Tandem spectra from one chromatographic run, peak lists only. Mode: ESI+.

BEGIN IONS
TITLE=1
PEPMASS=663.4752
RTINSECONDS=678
661.623 999
551.324 976
495.271 952
319.121 918
337.158 918
552.336 767
607.399 755
226.953 685
391.193 674
325.072 651
659.579 651
123.045 627
140.142 616
661.325 604
496.269 581
551.375 581
597.381 581
365.186 569
END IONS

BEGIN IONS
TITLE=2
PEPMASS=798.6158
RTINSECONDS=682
136.112 999
226.954 431
795.545 399
795.726 383
137.111 312
795.690 284
685.449 268
795.656 241
361.156 225
531.468 221
362.928 217
369.239 217
124.073 209
180.067 209
463.284 205
138.097 201
377.152 201
367.108 197
END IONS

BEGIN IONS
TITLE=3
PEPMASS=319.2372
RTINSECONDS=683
317.160 999
147.092 942
239.838 904
263.126 885
289.142 867
270.287 848
302.180 829
204.104 772
301.199 716
260.138 697
317.200 697
161.140 659
163.069 622
191.074 622
247.127 622
235.170 584
302.260 509
310.762 509
END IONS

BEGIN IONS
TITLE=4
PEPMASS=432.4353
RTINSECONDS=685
158.964 999
226.953 394
311.292 295
165.055 262
291.231 219
347.320 197
163.069 190
307.156 186
345.234 179
375.213 179
167.113 175
417.305 175
413.261 168
265.152 164
319.144 164
387.245 164
209.189 160
90.977 157
END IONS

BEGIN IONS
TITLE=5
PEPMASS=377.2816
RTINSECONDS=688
375.246 999
375.205 348
315.153 299
261.138 294
375.281 290
191.101 270
173.132 261
291.188 261
289.172 256
191.071 251
235.154 246
153.050 236
207.129 236
276.003 227
91.050 222
235.126 217
257.132 217
299.050 217
END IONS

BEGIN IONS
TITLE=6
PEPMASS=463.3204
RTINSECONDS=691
461.332 999
460.277 817
394.217 674
461.280 618
405.251 586
403.231 547
401.302 492
181.083 484
332.226 460
378.212 412
226.948 404
461.345 396
163.074 388
177.084 381
337.178 365
377.202 365
445.249 365
207.095 357
END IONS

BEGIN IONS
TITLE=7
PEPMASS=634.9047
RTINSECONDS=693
226.952 999
362.912 142
158.962 106
233.156 104
213.185 102
633.402 97
196.102 95
417.876 95
580.423 93
163.071 91
613.503 91
577.449 89
147.120 86
237.111 86
294.923 86
353.352 86
393.417 86
200.948 84
END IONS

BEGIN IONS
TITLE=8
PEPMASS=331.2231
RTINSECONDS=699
320.168 999
277.188 939
92.054 919
195.083 919
119.007 899
122.097 819
175.149 799
241.273 799
187.151 779
135.003 719
252.768 719
329.141 719
276.277 699
212.210 679
189.054 639
314.216 599
173.074 579
125.090 539
END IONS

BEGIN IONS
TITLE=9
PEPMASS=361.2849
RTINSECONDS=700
158.965 999
90.976 827
265.114 753
193.095 666
203.144 617
210.130 604
301.144 604
187.110 592
303.155 592
301.175 580
249.183 555
359.357 555
111.006 543
104.991 530
233.025 530
123.086 518
191.068 518
245.231 506
END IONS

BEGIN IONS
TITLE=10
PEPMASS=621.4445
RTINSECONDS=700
226.949 999
619.378 753
216.919 649
619.508 507
282.309 492
520.593 492
619.443 447
221.080 440
176.090 432
250.120 410
243.929 402
567.548 380
113.136 373
351.163 365
283.339 358
578.860 358
619.905 358
367.247 350
END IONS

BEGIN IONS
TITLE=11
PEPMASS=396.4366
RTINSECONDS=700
284.293 999
179.098 630
327.075 565
149.133 554
233.113 543
298.317 521
99.869 500
127.115 500
217.200 489
394.224 489
158.962 467
280.158 467
329.130 456
132.105 435
204.072 435
308.320 435
322.348 424
144.135 413
END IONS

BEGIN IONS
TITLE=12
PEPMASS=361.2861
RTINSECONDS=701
158.961 999
313.201 522
359.247 522
217.115 350
301.144 344
214.153 337
143.109 318
182.903 318
359.204 305
226.946 293
261.148 293
315.180 286
188.985 280
249.114 274
125.108 267
191.148 267
171.037 261
305.131 255
END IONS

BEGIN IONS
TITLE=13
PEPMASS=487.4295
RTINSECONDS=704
485.358 999
442.297 589
485.398 589
158.967 529
387.330 470
484.529 447
95.088 432
263.135 417
217.188 380
263.112 380
444.284 365
220.101 350
240.923 350
319.225 350
335.173 350
359.230 350
226.952 343
305.210 335
END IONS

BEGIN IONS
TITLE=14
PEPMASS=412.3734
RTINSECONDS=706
371.160 999
173.177 893
248.168 848
410.424 848
237.146 817
173.018 772
139.110 742
191.177 742
158.146 697
295.154 697
371.245 681
163.146 666
176.927 666
231.019 666
274.086 666
124.086 651
172.178 636
137.052 621
END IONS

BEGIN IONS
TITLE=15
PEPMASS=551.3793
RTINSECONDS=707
268.298 999
549.359 884
492.547 726
548.578 540
549.407 535
256.262 459
298.305 393
282.313 366
506.564 355
465.517 328
290.234 322
548.696 306
506.619 278
151.116 273
254.286 273
407.102 273
464.352 273
313.084 267
END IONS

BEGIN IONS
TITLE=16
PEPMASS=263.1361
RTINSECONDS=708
229.849 999
219.856 471
221.107 398
239.851 366
121.092 309
250.152 260
261.131 252
END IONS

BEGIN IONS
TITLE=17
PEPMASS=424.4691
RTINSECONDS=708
172.161 999
235.134 898
167.045 840
286.299 738
307.172 738
379.257 738
289.162 695
297.352 695
307.221 695
335.181 695
252.127 681
225.112 666
151.148 652
205.112 652
280.212 652
241.208 637
339.374 637
387.244 608
END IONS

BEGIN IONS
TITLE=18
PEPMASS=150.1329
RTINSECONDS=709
135.105 999
134.097 430
119.059 270
133.074 270
117.044 248
120.083 237
150.132 226
121.073 215
94.066 204
118.051 204
132.080 182
121.094 177
136.104 166
123.976 144
133.095 105
135.158 66
END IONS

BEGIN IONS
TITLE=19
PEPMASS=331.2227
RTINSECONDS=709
193.095 999
123.039 878
329.231 861
227.107 826
268.270 826
203.098 809
240.272 792
120.958 758
315.173 758
221.998 706
329.197 689
185.122 671
273.146 637
260.153 620
273.110 603
261.143 516
329.158 516
74.908 500
END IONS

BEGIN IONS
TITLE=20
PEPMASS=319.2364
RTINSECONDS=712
215.027 999
261.148 999
317.179 937
317.058 916
158.106 895
231.119 895
228.034 874
263.133 874
303.147 853
259.122 812
317.146 812
302.216 791
254.117 749
167.067 708
185.116 708
276.170 687
181.942 666
184.973 666
END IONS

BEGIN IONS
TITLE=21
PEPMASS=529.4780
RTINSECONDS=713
526.603 999
527.400 698
191.027 560
431.306 517
347.178 456
413.208 456
193.081 448
307.148 448
319.218 448
322.210 439
63.953 431
99.074 431
403.204 431
440.338 431
142.098 422
201.116 422
363.213 422
441.241 422
END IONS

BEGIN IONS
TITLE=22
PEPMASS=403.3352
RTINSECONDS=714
401.300 999
347.184 548
287.148 433
195.137 421
139.074 325
309.293 319
293.169 313
151.099 301
251.079 289
299.143 289
345.187 289
111.081 283
139.034 283
162.992 283
246.114 283
134.091 277
237.072 277
336.155 277
END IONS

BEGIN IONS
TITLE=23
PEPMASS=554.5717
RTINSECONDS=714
551.357 999
552.351 777
552.608 692
226.953 601
216.920 555
534.549 457
493.559 437
215.128 398
489.310 385
332.218 379
464.513 359
318.220 346
325.160 346
366.912 339
415.362 339
492.539 339
496.880 339
261.111 333
END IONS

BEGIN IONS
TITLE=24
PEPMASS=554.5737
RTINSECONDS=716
552.362 999
493.547 909
326.308 882
492.548 673
158.963 617
282.311 569
464.521 562
551.350 562
226.954 534
254.283 534
285.075 500
551.623 465
417.365 458
494.556 458
458.375 437
226.264 423
296.332 409
428.252 389
END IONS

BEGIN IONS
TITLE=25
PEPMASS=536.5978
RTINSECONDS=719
284.296 999
534.564 802
495.261 736
533.558 700
282.313 627
497.306 532
256.266 511
282.279 503
447.266 496
457.336 437
533.390 430
534.307 394
211.067 379
196.042 372
335.215 372
226.956 365
423.242 365
110.104 357
END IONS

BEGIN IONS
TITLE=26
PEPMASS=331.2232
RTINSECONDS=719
329.194 999
155.067 815
319.209 815
173.109 707
174.118 707
275.162 676
175.086 661
275.125 661
268.270 646
134.094 630
264.102 630
109.098 615
291.153 615
259.295 599
266.098 584
132.101 569
273.141 569
283.143 569
END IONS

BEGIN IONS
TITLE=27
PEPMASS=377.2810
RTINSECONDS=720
375.250 999
107.965 386
165.098 379
359.260 367
366.955 360
375.357 354
375.324 322
169.048 310
275.175 310
263.080 297
303.185 297
301.178 291
317.160 291
263.126 285
249.181 278
278.151 278
359.170 278
193.083 272
END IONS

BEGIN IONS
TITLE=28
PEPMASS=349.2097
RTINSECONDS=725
261.192 999
248.104 849
294.142 832
337.251 832
286.218 782
199.094 766
263.245 766
279.194 766
135.048 749
329.178 732
107.086 716
209.157 666
287.186 666
113.058 649
162.130 649
193.083 649
216.922 649
246.149 649
END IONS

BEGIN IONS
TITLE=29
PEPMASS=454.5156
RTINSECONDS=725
452.484 999
259.280 262
226.252 169
237.155 169
351.191 169
212.233 165
303.216 159
261.152 156
269.143 156
254.291 153
215.135 150
226.955 150
319.169 150
389.194 150
393.269 150
115.071 147
294.278 147
165.088 144
END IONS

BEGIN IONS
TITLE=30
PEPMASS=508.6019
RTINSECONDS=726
464.520 999
254.283 691
282.318 364
506.343 330
505.349 286
505.331 284
255.285 243
477.281 235
505.399 211
226.246 205
505.516 205
506.529 192
465.523 189
375.291 157
369.182 154
109.108 151
506.519 151
307.142 140
END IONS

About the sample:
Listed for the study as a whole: Acropora, Porites
Mass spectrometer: maXis
Material: coral or algae tissue disc
Transect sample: A
Extract: 70% methanol
Method: maXis qTOF positive mode
Setting: Malden island
Study: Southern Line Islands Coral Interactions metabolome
